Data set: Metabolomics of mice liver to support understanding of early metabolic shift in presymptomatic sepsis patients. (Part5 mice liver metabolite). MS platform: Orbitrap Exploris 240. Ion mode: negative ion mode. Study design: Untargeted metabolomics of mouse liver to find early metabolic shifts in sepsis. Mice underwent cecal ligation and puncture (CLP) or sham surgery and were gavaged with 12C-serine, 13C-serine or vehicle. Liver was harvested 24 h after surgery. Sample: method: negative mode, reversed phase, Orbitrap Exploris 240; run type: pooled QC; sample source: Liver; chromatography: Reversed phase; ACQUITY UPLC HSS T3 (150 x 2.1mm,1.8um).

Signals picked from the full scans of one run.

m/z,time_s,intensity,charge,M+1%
392.219,409,1.4e5,-,-
503.252,409,9.6e4,-,-
600.287,409,6.2e4,-,-
271.065,409,6.0e4,-,-
499.289,409,5.0e4,-,-
461.090,409,4.7e4,-,-
314.209,410,2.3e5,-,-
428.202,410,9.8e4,-,-
606.387,410,8.1e4,-,-
837.459,410,6.4e4,2,121
391.149,411,2.0e5,1,19
345.143,411,1.2e5,-,-
377.081,411,1.1e5,1,22
545.227,411,9.2e4,-,-
852.461,411,8.7e4,2,127
367.052,411,8.4e4,-,-
439.235,411,7.8e4,-,-
247.119,411,7.6e4,-,-
331.036,411,7.1e4,-,-
236.979,411,6.8e4,-,-
403.028,411,6.0e4,-,-
654.236,411,5.7e4,-,-
796.371,411,5.6e4,1,38
418.084,411,5.4e4,-,-
313.132,411,5.3e4,-,-
445.068,411,5.2e4,-,-
420.083,411,5.0e4,-,-
377.041,411,4.8e4,-,-
405.025,411,4.2e4,-,-
523.011,411,3.8e4,-,-
629.803,411,2.8e5,2,67
300.193,411,2.0e5,-,-
499.239,411,1.4e5,-,-
230.140,411,1.2e5,-,-
402.021,411,8.3e4,-,-
421.223,411,8.0e4,-,-
414.186,411,7.3e4,-,-
404.017,411,6.1e4,-,-
385.246,411,5.4e4,-,-
644.207,411,4.7e4,1,52
435.056,411,4.3e4,-,-
584.292,412,1.8e5,1,25
311.943,412,1.0e5,-,-
506.275,412,8.3e4,1,38
357.948,412,8.2e4,-,-
662.289,412,8.1e4,-,-
329.953,412,7.3e4,-,-
301.914,412,7.0e4,-,-
347.919,412,5.6e4,-,-
344.219,413,1.2e5,-,-
739.845,413,1.2e5,2,100
429.236,413,9.6e4,-,-
458.212,413,8.2e4,-,-
533.294,413,7.1e4,-,-
516.304,413,6.3e4,-,-
405.214,413,6.1e4,-,-
470.299,413,5.5e4,-,-
756.906,413,4.4e4,-,-
462.186,413,4.3e4,-,-
477.249,413,1.9e5,1,29
785.388,413,1.1e5,1,52
401.220,413,7.8e4,-,-
443.251,413,5.4e4,-,-
403.199,413,3.9e4,-,-
357.128,414,2.3e5,-,-
243.135,414,1.6e5,-,-
371.230,414,1.5e5,1,16
362.208,414,1.5e5,-,-
487.278,414,1.2e5,-,-
504.268,414,1.2e5,-,-
595.220,414,1.0e5,-,-
393.191,414,9.1e4,1,30
420.210,414,8.8e4,-,-
401.240,414,8.4e4,-,-
198.114,414,8.0e4,-,-
279.112,414,6.0e4,-,-
425.202,414,4.9e4,-,-
476.201,414,4.7e4,-,-
722.344,414,4.4e4,2,80
428.252,414,4.1e4,-,-
314.209,415,2.3e5,1,19
910.414,415,1.6e5,1,57
428.201,415,9.1e4,-,-
515.234,415,6.3e4,-,-
444.196,415,5.5e4,-,-
568.260,415,5.1e4,-,-
528.340,415,4.9e4,-,-
131.071,415,4.6e4,-,-
456.063,415,1.9e5,-,-
516.286,415,1.6e5,-,-
300.193,415,1.5e5,-,-
364.188,415,1.4e5,-,-
446.034,415,8.5e4,-,-
642.333,415,6.5e4,-,-
564.317,415,6.1e4,-,-
591.336,415,4.5e4,-,-
206.082,415,4.1e4,-,-
474.189,416,1.3e5,-,-
461.089,416,1.1e5,-,-
372.214,416,1.1e5,-,-
563.234,416,1.0e5,-,-
485.221,416,9.4e4,-,-
321.044,416,7.7e4,-,-
437.218,416,4.7e4,-,-
626.353,416,3.9e4,-,-
469.223,416,3.8e4,-,-
454.217,417,2.2e5,-,-
330.204,417,1.6e5,-,-
528.287,417,1.5e5,1,33
274.166,417,1.3e5,-,-
529.250,417,8.7e4,-,-
547.239,417,7.5e4,-,-
729.434,417,6.7e4,-,-
511.239,417,6.2e4,-,-
403.220,417,5.6e4,-,-
860.487,417,5.0e4,2,130
451.233,417,4.5e4,-,-
512.237,417,4.2e4,-,-
415.256,417,3.9e4,-,-
384.175,417,1.7e5,-,-
406.198,417,1.1e5,1,29
433.245,417,1.1e5,-,-
333.178,417,1.0e5,-,-
406.235,417,7.8e4,-,-
306.159,417,6.1e4,-,-
806.949,417,5.1e4,2,109
225.161,417,4.2e4,-,-
164.035,417,4.0e4,-,-
202.108,418,2.0e5,-,-
378.203,418,1.1e5,-,-
429.236,418,7.9e4,-,-
433.192,418,7.6e4,-,-
514.326,418,6.5e4,-,-
888.004,418,6.0e4,2,119
444.225,418,5.8e4,-,-
715.399,418,5.6e4,-,-
506.161,418,5.3e4,-,-
201.113,418,5.1e4,-,-
653.800,418,5.0e4,-,-
565.322,418,4.4e4,-,-
527.270,419,2.0e5,1,20
549.218,419,1.4e5,-,-
626.302,419,1.3e5,-,-
449.254,419,1.1e5,-,-
558.314,419,1.1e5,-,-
392.168,419,1.0e5,-,-
459.282,419,9.8e4,-,-
575.305,419,8.0e4,-,-
245.096,419,7.7e4,-,-
494.154,419,7.6e4,-,-
476.273,419,7.5e4,-,-
498.221,419,5.8e4,-,-
243.026,419,5.1e4,-,-
344.219,419,2.5e5,-,-
462.186,419,1.2e5,-,-
413.277,419,1.0e5,1,21
458.212,419,1.0e5,-,-
435.225,419,8.8e4,-,-
213.113,419,8.6e4,-,-
236.093,419,7.3e4,-,-
380.196,419,4.3e4,-,-
172.098,420,1.7e5,-,-
318.192,420,1.1e5,-,-
127.076,420,1.0e5,-,-
405.236,420,7.6e4,-,-
303.135,420,4.9e4,-,-
378.217,421,1.0e5,-,-
350.151,421,1.0e5,-,-
199.043,421,8.9e4,-,-
111.082,421,5.8e4,-,-
196.025,421,5.7e4,-,-
103.040,421,5.7e4,-,-
536.286,421,5.0e4,-,-
163.040,421,4.9e4,-,-
189.077,421,4.4e4,-,-
244.985,421,2.1e5,-,-
415.235,421,1.1e5,-,-
468.283,421,1.1e5,-,-
180.989,421,9.5e4,-,-
614.302,421,5.6e4,-,-
500.309,421,4.9e4,-,-
137.024,422,7.2e4,-,-
606.399,422,6.1e4,-,-
261.134,422,5.9e4,-,-
229.108,422,5.1e4,-,-
559.292,422,4.4e4,-,-
670.361,423,2.6e5,1,38
501.217,423,4.9e4,-,-
241.054,423,4.6e4,-,-
557.331,423,1.6e5,1,28
798.419,423,1.2e5,1,44
157.087,423,5.5e4,-,-
334.036,423,4.9e4,-,-
563.234,424,2.1e5,-,-
624.323,424,1.7e5,-,-
573.326,424,1.1e5,-,-
546.307,424,1.0e5,-,-
449.240,424,9.5e4,-,-
512.237,424,9.4e4,-,-
485.217,424,8.5e4,-,-
514.325,424,6.8e4,1,27
556.336,424,5.8e4,-,-
569.313,424,5.3e4,-,-
410.189,425,2.0e5,1,16
437.208,425,1.8e5,1,19
561.254,425,1.6e5,1,28
364.188,425,1.2e5,1,24
490.268,425,8.3e4,1,34
182.989,425,7.6e4,-,-
285.080,425,7.2e4,-,-
463.220,425,7.0e4,-,-
487.306,425,6.9e4,-,-
392.183,425,6.1e4,-,-
510.257,425,5.9e4,-,-
565.322,425,5.9e4,-,-
447.261,425,4.9e4,-,-
497.335,425,4.8e4,-,-
405.214,425,4.7e4,-,-
478.181,425,4.2e4,-,-
483.238,425,8.4e4,1,25
493.267,425,6.9e4,-,-
655.241,426,2.0e5,-,-
668.218,426,1.3e5,-,-
230.986,426,1.1e5,-,-
825.419,426,9.3e4,2,90
255.087,426,7.6e4,-,-
852.917,426,4.7e4,-,-
84.991,426,4.2e4,-,-
261.134,427,2.5e5,-,-
227.092,427,2.4e5,-,-
585.258,427,1.4e5,-,-
488.252,427,1.1e5,1,25
378.203,427,6.6e4,-,-
119.908,427,6.2e4,-,-
257.103,427,3.7e4,-,-
751.899,427,6.7e4,-,-
754.403,427,4.6e4,-,-
253.919,428,9.8e4,-,-
962.010,428,7.0e4,-,-
408.196,428,6.1e4,-,-
443.288,429,1.1e5,-,-
541.285,429,7.9e4,-,-
451.166,429,6.6e4,-,-
303.138,429,6.2e4,-,-
102.934,429,4.8e4,-,-
557.281,429,4.2e4,-,-
584.291,429,3.8e4,-,-
271.929,429,5.0e4,-,-
372.214,430,2.2e5,1,18
486.207,430,9.6e4,-,-
552.214,431,2.5e5,1,28
666.207,431,1.9e5,1,40
588.191,431,1.8e5,-,-
485.223,431,1.7e5,-,-
415.238,431,1.2e5,-,-
615.209,431,1.1e5,-,-
598.219,431,1.1e5,-,-
394.229,431,1.0e5,-,-
407.206,431,9.2e4,-,-
371.230,431,7.5e4,-,-
417.235,431,7.4e4,-,-
611.197,431,7.4e4,-,-
626.338,431,6.5e4,-,-
492.231,431,6.2e4,-,-
376.224,431,2.3e5,-,-
490.217,431,1.0e5,-,-
195.103,431,9.4e4,-,-
434.226,431,8.3e4,-,-
582.276,431,7.4e4,-,-
398.191,431,6.0e4,-,-
151.113,431,4.8e4,-,-
527.269,432,3.8e4,-,-
529.228,433,4.1e4,-,-
406.198,434,1.3e5,-,-
271.119,434,3.9e4,-,-
183.005,435,1.5e5,-,-
167.108,435,7.1e4,-,-
185.082,435,1.3e5,-,-
249.032,435,1.1e5,-,-
243.124,435,5.1e4,-,-
390.240,436,1.9e5,1,26
611.414,436,1.2e5,-,-
504.233,436,6.4e4,-,-
322.941,436,5.5e4,-,-
289.906,436,3.9e4,-,-
301.932,437,1.2e5,-,-
356.219,437,7.5e4,-,-
307.968,437,4.8e4,-,-
281.010,437,4.6e4,-,-
329.927,437,2.1e5,-,-
224.027,437,1.6e5,-,-
125.097,437,1.4e5,-,-
225.025,437,1.3e5,-,-
332.020,437,9.6e4,-,-
331.924,437,9.0e4,-,-
209.080,437,9.0e4,-,-
287.022,437,7.2e4,-,-
299.096,437,6.5e4,-,-
242.038,437,6.1e4,-,-
321.991,437,5.4e4,-,-
276.994,437,5.1e4,-,-
225.008,437,5.0e4,-,-
243.036,437,4.7e4,-,-
429.251,437,4.7e4,-,-
328.026,437,4.4e4,-,-
287.044,438,5.5e4,-,-
155.071,439,4.3e4,-,-
510.330,439,3.8e4,-,-
348.051,439,1.4e5,-,-
338.023,439,6.6e4,-,-
255.070,439,5.3e4,-,-
362.030,439,5.2e4,-,-
271.166,441,8.5e4,-,-
145.087,441,7.5e4,-,-
717.394,441,5.7e4,-,-
616.336,441,4.8e4,-,-
303.145,442,8.6e4,-,-
102.934,442,5.3e4,-,-
300.026,443,4.2e4,-,-
524.165,443,1.5e5,-,-
357.196,443,1.1e5,-,-
371.255,443,8.4e4,-,-
231.160,443,3.8e4,-,-
255.062,444,1.0e5,-,-
199.098,444,3.8e4,-,-
625.430,445,2.5e5,1,42
224.027,445,1.9e5,-,-
671.435,445,1.7e5,1,41
225.025,445,1.3e5,-,-
739.423,445,1.1e5,-,-
434.233,445,9.9e4,-,-
661.407,445,9.5e4,-,-
241.073,445,8.2e4,-,-
502.221,445,7.2e4,-,-
375.933,445,6.7e4,-,-
688.427,445,6.7e4,-,-
225.008,445,5.2e4,-,-
242.038,445,4.8e4,-,-
424.204,445,4.0e4,-,-
185.082,445,1.4e5,-,-
544.264,445,1.2e5,-,-
273.135,445,5.0e4,-,-
388.228,445,4.4e4,-,-
548.276,446,2.5e5,1,27
523.254,446,1.1e5,-,-
213.113,446,3.9e4,-,-
210.077,447,7.3e4,-,-
251.129,447,6.7e4,-,-
243.171,447,5.3e4,-,-
299.027,448,1.9e5,-,-
403.197,448,3.7e4,-,-
416.277,449,1.9e5,1,21
370.271,449,9.1e4,-,-
484.264,449,4.3e4,-,-
271.166,449,4.2e4,-,-
165.979,450,2.2e5,-,-
159.103,450,5.4e4,-,-
102.933,450,4.9e4,-,-
168.103,451,6.3e4,-,-
512.269,451,4.3e4,-,-
185.118,453,9.3e4,-,-
269.085,453,5.5e4,-,-
294.065,453,6.3e4,-,-
188.951,453,5.8e4,-,-
102.934,453,5.4e4,-,-
190.949,453,4.4e4,-,-
529.803,454,1.2e5,-,-
417.213,455,8.4e4,-,-
250.976,455,2.1e5,-,-
134.988,455,1.4e5,-,-
152.035,455,9.3e4,-,-
287.150,455,7.3e4,-,-
102.934,455,6.4e4,-,-
345.155,456,1.2e5,-,-
159.103,457,4.1e4,-,-
225.113,458,5.9e4,-,-
251.096,458,4.1e4,-,-
221.082,459,8.5e4,-,-
399.977,459,6.6e4,-,-
239.129,459,3.7e4,-,-
403.953,459,6.5e4,-,-
431.229,461,2.0e5,1,18
384.861,461,8.1e4,-,-
413.191,461,6.4e4,-,-
223.902,461,5.5e4,-,-
329.085,462,9.6e4,-,-
102.934,463,6.1e4,-,-
442.167,463,3.9e4,-,-
199.134,463,1.6e5,-,-
173.118,463,7.7e4,-,-
387.099,464,2.0e5,-,-
298.047,464,1.8e5,-,-
405.942,464,1.5e5,-,-
299.043,464,1.1e5,-,-
223.028,464,8.8e4,-,-
433.104,464,8.0e4,-,-
315.058,464,7.8e4,-,-
411.979,464,7.5e4,-,-
426.952,464,7.3e4,-,-
377.070,464,4.9e4,-,-
